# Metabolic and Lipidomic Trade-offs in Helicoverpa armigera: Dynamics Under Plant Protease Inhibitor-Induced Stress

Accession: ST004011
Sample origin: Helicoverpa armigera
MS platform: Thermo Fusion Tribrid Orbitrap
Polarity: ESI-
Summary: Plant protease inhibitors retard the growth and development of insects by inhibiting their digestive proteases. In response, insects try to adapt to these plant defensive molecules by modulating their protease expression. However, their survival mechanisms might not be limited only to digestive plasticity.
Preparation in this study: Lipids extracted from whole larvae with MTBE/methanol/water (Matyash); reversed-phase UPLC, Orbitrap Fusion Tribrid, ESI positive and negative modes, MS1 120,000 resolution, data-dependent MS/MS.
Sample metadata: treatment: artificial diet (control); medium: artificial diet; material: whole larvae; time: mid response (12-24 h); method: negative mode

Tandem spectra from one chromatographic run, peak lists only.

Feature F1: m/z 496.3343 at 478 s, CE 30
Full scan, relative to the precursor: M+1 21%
<mz_values>496.3373 98.9559 96.9598 437.8021 117.8534</mz_values>
<intensity_values>1000 105 26 20 16</intensity_values>

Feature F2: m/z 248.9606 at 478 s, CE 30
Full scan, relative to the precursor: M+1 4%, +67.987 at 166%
<mz_values>112.9856 245.1768 158.8454</mz_values>
<intensity_values>1000 40 32</intensity_values>

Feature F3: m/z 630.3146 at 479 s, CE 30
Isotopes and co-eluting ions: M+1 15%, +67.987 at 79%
<mz_values>494.3388 493.3362 562.3265 78.8841 611.3628 166.9869 421.3292 494.7475</mz_values>
<intensity_values>1000 97 46 17 16 16 15 15</intensity_values>

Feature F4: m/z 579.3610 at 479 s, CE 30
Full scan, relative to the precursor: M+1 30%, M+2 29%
<mz_values>277.1233 494.3392 102.9568 238.9319 170.9444 112.9854 146.0820 305.8073 566.6424 379.7789 220.1255 109.1226</mz_values>
<intensity_values>1000 868 661 248 209 181 151 129 125 116 113 112</intensity_values>

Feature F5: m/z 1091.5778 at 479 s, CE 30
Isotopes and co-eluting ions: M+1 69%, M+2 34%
<mz_values>100.9335 158.9755 148.8286 148.8386 148.8470 148.8198 148.8551 681.7855 148.9631 636.0786 333.6529 148.8114 99.9256 615.0710 330.9279 712.1637 837.2217 315.6686 507.3348 421.4406 588.6623 208.8047</mz_values>
<intensity_values>1000 571 490 409 297 229 199 129 125 124 119 117 116 116 115 114 114 113 111 111 111 110</intensity_values>

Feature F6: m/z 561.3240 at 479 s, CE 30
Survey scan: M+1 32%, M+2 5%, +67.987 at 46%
<mz_values>493.3360 96.9600</mz_values>
<intensity_values>1000 32</intensity_values>

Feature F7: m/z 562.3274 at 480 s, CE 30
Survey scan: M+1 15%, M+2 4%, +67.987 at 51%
<mz_values>494.3391 493.3352 96.9600 494.2968 447.4589</mz_values>
<intensity_values>1000 37 33 18 11</intensity_values>

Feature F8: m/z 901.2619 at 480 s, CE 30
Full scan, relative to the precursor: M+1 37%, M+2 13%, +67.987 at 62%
<mz_values>493.3366 561.3235 112.9854 899.3682 670.9114 424.2375 93.9763 117.0375 224.2480</mz_values>
<intensity_values>1000 626 105 85 64 64 63 60 56</intensity_values>

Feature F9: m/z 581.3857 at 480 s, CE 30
<mz_values>313.1083 284.0692 581.3865 277.1223 104.9537 405.7911 405.6745 509.4257 236.9843 240.9301 307.9815 395.0540 332.2560</mz_values>
<intensity_values>1000 547 351 196 111 71 64 62 60 59 58 57 56</intensity_values>

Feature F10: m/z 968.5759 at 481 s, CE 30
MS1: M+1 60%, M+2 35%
<mz_values>656.4255 655.4253 277.1819 608.5677 139.0444 92.9564 177.9096 182.9308 301.0641</mz_values>
<intensity_values>1000 616 388 381 354 286 286 286 274</intensity_values>

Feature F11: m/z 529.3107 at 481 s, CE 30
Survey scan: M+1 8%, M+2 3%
<mz_values>529.3069 311.2957 313.3023 312.2987 79.9572 81.9529 311.2747 248.2926 383.9257 253.1796 451.7188</mz_values>
<intensity_values>1000 313 136 122 17 15 14 11 11 11 10</intensity_values>

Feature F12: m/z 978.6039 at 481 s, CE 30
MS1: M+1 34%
<mz_values>656.4249 437.2550 655.4236 347.2228 438.2581 409.7018 112.9854 277.1804 277.1394 91.0198 221.1541 444.9806 213.1587</mz_values>
<intensity_values>1000 411 369 201 170 155 153 112 96 93 92 91 91</intensity_values>

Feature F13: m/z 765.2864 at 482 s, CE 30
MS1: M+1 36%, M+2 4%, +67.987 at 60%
<mz_values>493.3360 561.3233 493.2945 112.9855 405.9798 481.7056 595.3163 78.8867 489.8780 231.8935 361.9840 170.0772 91.0251</mz_values>
<intensity_values>1000 208 32 21 21 19 19 18 18 17 16 16 14</intensity_values>

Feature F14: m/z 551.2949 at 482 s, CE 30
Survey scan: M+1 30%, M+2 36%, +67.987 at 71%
<mz_values>493.3357 551.2957 148.8329 148.8418 148.8502 148.8241 505.3421 96.9599 148.8158 148.8591 148.8667 148.8833 304.6867 490.4690 386.3751 148.8073 212.9798</mz_values>
<intensity_values>1000 216 175 91 79 74 67 57 56 54 47 45 45 36 36 36 32</intensity_values>

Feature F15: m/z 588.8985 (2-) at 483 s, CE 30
<mz_values>248.9605 112.9855 180.9730 173.4857 316.9490 173.4949 592.4972 321.6306 745.6329 98.9556 196.3858 446.0271 79.2207 437.9665 137.2074 173.7070 119.2394 201.1989 115.2970 90.4197 97.2339 165.9048</mz_values>
<intensity_values>1000 791 457 239 226 42 41 39 38 38 37 35 35 34 33 31 31 30 30 29 29 29</intensity_values>

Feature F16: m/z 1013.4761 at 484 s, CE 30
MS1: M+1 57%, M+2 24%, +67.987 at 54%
<mz_values>945.4886 152.9954 591.2111 279.2331 406.6642 774.7618 246.1676 85.9390</mz_values>
<intensity_values>1000 906 726 490 417 320 293 241</intensity_values>

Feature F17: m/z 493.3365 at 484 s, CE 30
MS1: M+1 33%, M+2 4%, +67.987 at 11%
<mz_values>493.3360 96.9600</mz_values>
<intensity_values>1000 112</intensity_values>

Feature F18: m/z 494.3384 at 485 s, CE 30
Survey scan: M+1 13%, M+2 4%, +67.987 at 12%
<mz_values>494.3391 96.9600</mz_values>
<intensity_values>1000 115</intensity_values>

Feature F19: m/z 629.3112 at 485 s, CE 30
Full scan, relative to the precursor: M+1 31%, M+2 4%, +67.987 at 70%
<mz_values>493.3360 561.3234 493.3782 96.9598</mz_values>
<intensity_values>1000 51 17 17</intensity_values>

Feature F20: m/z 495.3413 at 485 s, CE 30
<mz_values>495.3436 96.9600 98.9558 295.2287 199.1705</mz_values>
<intensity_values>1000 61 51 8 7</intensity_values>

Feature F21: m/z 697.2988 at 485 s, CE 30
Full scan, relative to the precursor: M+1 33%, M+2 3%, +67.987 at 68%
<mz_values>493.3360 561.3226 126.9047 493.3801 112.9853</mz_values>
<intensity_values>1000 48 14 14 13</intensity_values>

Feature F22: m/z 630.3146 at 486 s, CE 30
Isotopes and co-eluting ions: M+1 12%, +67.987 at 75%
<mz_values>494.3391 493.3347 562.3262 96.9594 594.8445 157.9591 524.6528 88.0496 147.1389</mz_values>
<intensity_values>1000 95 67 27 23 22 21 21 19</intensity_values>

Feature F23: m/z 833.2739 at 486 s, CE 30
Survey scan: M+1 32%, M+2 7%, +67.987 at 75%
<mz_values>493.3360 561.3233 112.9851 760.7662 703.4294 556.8112 79.9087 181.1009 383.2431 249.7952</mz_values>
<intensity_values>1000 273 48 38 37 36 35 33 33 32</intensity_values>

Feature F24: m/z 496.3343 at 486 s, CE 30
<mz_values>98.9556 96.9596 409.1459 214.7811 441.5312 175.1688 212.1978 345.7034 303.0476 125.9033 321.9503</mz_values>
<intensity_values>1000 440 368 342 332 322 304 296 289 282 277</intensity_values>

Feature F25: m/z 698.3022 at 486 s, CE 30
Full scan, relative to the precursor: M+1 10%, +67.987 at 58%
<mz_values>494.3391 493.3353 148.8286 148.8380 148.8466 148.8202 562.3279 148.8547 148.8120 592.9522</mz_values>
<intensity_values>1000 153 128 115 94 68 64 51 50 35</intensity_values>

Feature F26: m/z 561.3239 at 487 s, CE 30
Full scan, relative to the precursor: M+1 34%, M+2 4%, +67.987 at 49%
<mz_values>493.3361 311.2956 96.9600 481.3083</mz_values>
<intensity_values>1000 51 34 13</intensity_values>

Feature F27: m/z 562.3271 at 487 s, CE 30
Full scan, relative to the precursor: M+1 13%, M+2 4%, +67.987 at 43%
<mz_values>494.3391 96.9596 312.2989 493.3360 311.2950 562.3250 355.9908 342.8650 113.8966 266.1582</mz_values>
<intensity_values>1000 37 36 35 18 12 11 11 11 11</intensity_values>

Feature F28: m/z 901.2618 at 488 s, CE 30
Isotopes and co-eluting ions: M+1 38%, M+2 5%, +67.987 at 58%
<mz_values>493.3362 561.3231 148.8331 148.8211 148.8268 148.8391 148.8450 148.8153 148.8092 148.8510 635.1831 440.2444 195.7842 112.9853 321.3180 425.8168 297.0855 488.9980 82.0682</mz_values>
<intensity_values>1000 720 437 173 156 152 139 139 117 98 89 88 87 82 79 79 76 75 62</intensity_values>

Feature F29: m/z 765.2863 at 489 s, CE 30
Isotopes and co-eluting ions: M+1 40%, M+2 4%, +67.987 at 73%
<mz_values>493.3361 561.3222 112.9854 597.7725 402.3167 405.8123 674.9716 430.0916 113.9621 180.9498 551.1817 171.1701 176.0271 147.9191 97.9226 174.9951 405.8994</mz_values>
<intensity_values>1000 174 38 26 25 24 24 23 22 22 21 21 21 21 20 20 20</intensity_values>

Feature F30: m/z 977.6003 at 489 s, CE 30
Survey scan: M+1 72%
<mz_values>655.4221 437.2546 347.2217 402.2496 769.2861 942.1458 311.0201 218.2736 186.0631 276.2296 131.9445 218.8389</mz_values>
<intensity_values>1000 559 214 197 181 170 169 167 165 161 155 149</intensity_values>

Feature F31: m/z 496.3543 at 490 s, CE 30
<mz_values>148.8292 148.8382 98.9555 148.8210 148.8469 148.8127 148.8541 96.9599 164.1186 464.5638 474.6806 321.2476 78.9395 148.8629 236.8447</mz_values>
<intensity_values>1000 822 789 589 446 341 334 310 260 255 241 217 217 208 204</intensity_values>

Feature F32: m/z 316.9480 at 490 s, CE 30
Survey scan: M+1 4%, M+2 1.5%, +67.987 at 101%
<mz_values>112.9855</mz_values>
<intensity_values>1000</intensity_values>

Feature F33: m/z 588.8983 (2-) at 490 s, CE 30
<mz_values>248.9606 112.9855 180.9730 316.9480 173.4841 173.4933 405.5615 441.3828 280.9450 107.6850 85.7377 94.5226 129.4079 83.0398</mz_values>
<intensity_values>1000 791 407 233 168 61 33 31 25 24 23 23 22 22</intensity_values>

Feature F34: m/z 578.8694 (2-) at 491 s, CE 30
<mz_values>238.9318 102.9567 493.3363 173.4918 306.9190 170.9437 173.4822 112.9853 248.9602 180.9733 994.3495 120.4080 620.0306 96.8811 439.1175 323.9494 908.6633 330.4786 146.5782 101.6809 238.1297 142.9112</mz_values>
<intensity_values>1000 497 404 300 231 201 185 167 133 93 75 67 67 63 61 60 60 59 59 58 58 57</intensity_values>

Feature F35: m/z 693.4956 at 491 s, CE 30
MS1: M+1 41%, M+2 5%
<mz_values>279.2326 408.8259 661.5399 494.7377 604.5887 373.4043 467.6997 493.7628 658.7838 186.1765 229.9103 84.9904</mz_values>
<intensity_values>1000 540 526 492 480 471 471 465 464 454 443 422</intensity_values>

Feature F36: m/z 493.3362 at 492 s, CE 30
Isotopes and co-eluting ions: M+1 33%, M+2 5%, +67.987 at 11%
<mz_values>493.3360 96.9600</mz_values>
<intensity_values>1000 111</intensity_values>

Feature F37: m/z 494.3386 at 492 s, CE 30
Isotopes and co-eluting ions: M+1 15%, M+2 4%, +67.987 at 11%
<mz_values>494.3391 96.9600</mz_values>
<intensity_values>1000 122</intensity_values>

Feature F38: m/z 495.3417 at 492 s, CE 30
<mz_values>495.3437 96.9600 98.9558 98.9640 266.9048 151.9319 224.8839 79.9883</mz_values>
<intensity_values>1000 59 45 11 7 7 7 6</intensity_values>

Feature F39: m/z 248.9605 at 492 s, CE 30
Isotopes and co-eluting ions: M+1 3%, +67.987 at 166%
<mz_values>112.9855 173.4836 173.4931 87.5240 140.1974 148.9009 120.6458 122.3938</mz_values>
<intensity_values>1000 145 82 35 27 27 26 26</intensity_values>

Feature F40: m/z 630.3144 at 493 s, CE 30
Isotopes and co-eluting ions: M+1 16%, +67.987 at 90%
<mz_values>494.3391 493.3363 569.3565 341.7859 569.9047 562.3228 520.4608 407.3080 303.2543 526.8475 83.9958 108.9586 225.7656 215.0887 206.9576 170.1547</mz_values>
<intensity_values>1000 100 39 37 37 37 36 33 32 32 32 32 31 31 31 30</intensity_values>

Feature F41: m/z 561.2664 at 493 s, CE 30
<mz_values>493.3361 311.2957 561.2666 481.3094 96.9602</mz_values>
<intensity_values>1000 225 143 60 39</intensity_values>

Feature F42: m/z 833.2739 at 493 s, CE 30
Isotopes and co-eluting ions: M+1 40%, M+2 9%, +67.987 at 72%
<mz_values>493.3363 561.3252 408.8400 134.9637 408.8121 308.7366 264.7639 741.4701 467.7417 650.8258 101.0586 783.5264 270.1611</mz_values>
<intensity_values>1000 295 64 58 56 56 51 51 50 50 49 48 48</intensity_values>

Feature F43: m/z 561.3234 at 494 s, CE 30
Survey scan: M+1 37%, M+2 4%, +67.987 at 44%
<mz_values>493.3359 311.2958 481.3101 96.9600</mz_values>
<intensity_values>1000 175 47 28</intensity_values>

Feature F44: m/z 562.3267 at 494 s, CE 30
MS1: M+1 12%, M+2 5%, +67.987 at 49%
<mz_values>494.3393 312.2992 311.2957 494.3814 96.9598 493.3361 482.3138 494.2964 443.4439 413.6866 374.7592 134.1330</mz_values>
<intensity_values>1000 112 46 32 31 31 29 18 17 17 16 15</intensity_values>

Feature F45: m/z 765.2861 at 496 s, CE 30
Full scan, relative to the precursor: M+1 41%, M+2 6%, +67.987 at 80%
<mz_values>493.3365 561.3245 699.6550 335.0230 112.9853 273.3167 193.0668 207.7653 94.9174 493.3677</mz_values>
<intensity_values>1000 238 48 47 46 46 44 39 34 24</intensity_values>

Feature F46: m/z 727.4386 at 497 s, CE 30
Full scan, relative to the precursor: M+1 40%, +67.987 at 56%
<mz_values>233.1159 311.2230 112.9855 279.2331 591.4624 333.2047 613.4457 658.0225 304.7652 200.8324 79.0575 365.2780 80.8734</mz_values>
<intensity_values>1000 866 795 556 495 330 321 182 174 170 170 159 147</intensity_values>

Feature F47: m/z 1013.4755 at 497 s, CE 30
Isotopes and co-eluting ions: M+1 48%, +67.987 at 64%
<mz_values>148.8350 152.9954 591.2101 945.4885 148.8257 148.8177 148.8434 148.8515 148.8596 148.8097 279.2326 583.7427 598.7847 776.6302 375.1307 778.4410 573.9187 144.9084 93.9784 96.0912</mz_values>
<intensity_values>1000 685 623 591 558 516 445 428 337 307 292 240 238 211 208 197 195 190 186 165</intensity_values>

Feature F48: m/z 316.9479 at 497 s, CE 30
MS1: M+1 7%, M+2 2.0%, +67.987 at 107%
<mz_values>112.9855</mz_values>
<intensity_values>1000</intensity_values>

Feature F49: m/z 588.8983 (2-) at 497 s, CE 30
<mz_values>248.9606 112.9855 180.9731 316.9481 173.4868 909.6081 1095.5474 852.8309 708.3892 147.3042 483.4465 419.9254 615.8149 447.8787 353.1149 89.7937 561.4523 110.3678 85.2618</mz_values>
<intensity_values>1000 629 390 228 140 29 24 22 21 21 20 20 20 20 19 19 19 18 18</intensity_values>

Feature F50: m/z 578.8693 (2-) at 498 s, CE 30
<mz_values>238.9317 102.9567 173.4883 306.9196 170.9440 112.9852 493.3350 248.9606 180.9729 617.3052 507.5470 402.1693 165.8265 268.2834 933.9883 188.1324 79.3999 218.3410 162.7404 312.4153 175.5674</mz_values>
<intensity_values>1000 544 478 275 258 243 238 180 78 74 71 67 65 64 62 58 57 56 54 53 52</intensity_values>

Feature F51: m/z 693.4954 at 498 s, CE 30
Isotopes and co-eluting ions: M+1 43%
<mz_values>409.4433 279.2332 170.0693 111.0975 471.7815 586.5713 532.0326 381.1887 540.3431 582.9750 509.4827 294.2911 120.0767 80.9723 95.0890 121.0309 97.9356 79.0339</mz_values>
<intensity_values>1000 943 809 731 716 710 709 690 688 675 670 657 652 651 650 619 600 589</intensity_values>

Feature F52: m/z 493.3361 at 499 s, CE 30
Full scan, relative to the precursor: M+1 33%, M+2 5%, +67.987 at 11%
<mz_values>493.3360 96.9600</mz_values>
<intensity_values>1000 110</intensity_values>

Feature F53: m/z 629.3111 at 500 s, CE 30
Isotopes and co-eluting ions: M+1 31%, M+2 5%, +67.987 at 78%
<mz_values>493.3360 561.3221 410.1432 279.2318 322.7077 96.9599 624.6575 242.8065 581.4278 371.1186 164.0363 184.1666 87.1063</mz_values>
<intensity_values>1000 43 25 24 23 21 20 19 18 18 18 17 15</intensity_values>

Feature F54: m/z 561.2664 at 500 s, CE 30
<mz_values>493.3359 311.2957 561.2670 481.3092 96.9598 268.9987 154.9015 417.7750 230.1624 157.1103 85.9723</mz_values>
<intensity_values>1000 208 132 55 27 15 14 14 12 12 11</intensity_values>

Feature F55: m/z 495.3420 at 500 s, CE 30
<mz_values>495.3476 98.9558 96.9601 295.2281 96.9465 199.1711 119.8587 110.8973</mz_values>
<intensity_values>1000 67 62 14 12 12 11 11</intensity_values>

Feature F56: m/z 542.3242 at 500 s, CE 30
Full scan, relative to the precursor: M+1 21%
<mz_values>542.3243 326.3146 148.8283 148.8372 325.3121 148.8456 148.8204 148.8128 148.8614 497.6522 148.8535 148.8688 488.0998 330.9768 420.9564 148.8922 423.1326</mz_values>
<intensity_values>1000 312 156 134 119 118 106 72 63 54 53 52 51 47 45 39 35</intensity_values>

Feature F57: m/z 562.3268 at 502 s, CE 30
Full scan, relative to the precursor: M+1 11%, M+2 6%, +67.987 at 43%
<mz_values>494.3391 312.2984 311.2957 218.0894 467.0385 146.8739 406.1501 419.8576</mz_values>
<intensity_values>1000 119 37 36 32 31 30 30</intensity_values>

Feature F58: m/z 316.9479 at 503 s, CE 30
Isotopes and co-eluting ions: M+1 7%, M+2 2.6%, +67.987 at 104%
<mz_values>112.9855</mz_values>
<intensity_values>1000</intensity_values>

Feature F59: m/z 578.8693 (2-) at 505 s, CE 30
<mz_values>238.9318 102.9567 306.9193 170.9438 112.9853 248.9608 173.4911 493.3366 180.9726 76.6457 110.6995 1138.4302 761.1859 537.9568 91.0628 98.5707 409.3320 393.3626 148.9796 327.2808 126.5342 102.7250</mz_values>
<intensity_values>1000 636 283 229 183 142 128 116 112 66 61 60 57 56 55 54 53 53 53 53 51 50</intensity_values>

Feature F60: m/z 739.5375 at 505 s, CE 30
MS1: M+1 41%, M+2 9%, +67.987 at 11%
<mz_values>457.2812 475.2910 295.2281 281.2490 739.5352 313.2385 390.3618 719.6066 354.9324 475.4653 574.6096 609.6689 575.6136 619.2584 377.6743 393.8940 117.0529 100.9132</mz_values>
<intensity_values>1000 759 309 236 198 124 114 113 107 107 102 101 97 95 95 95 93 90</intensity_values>
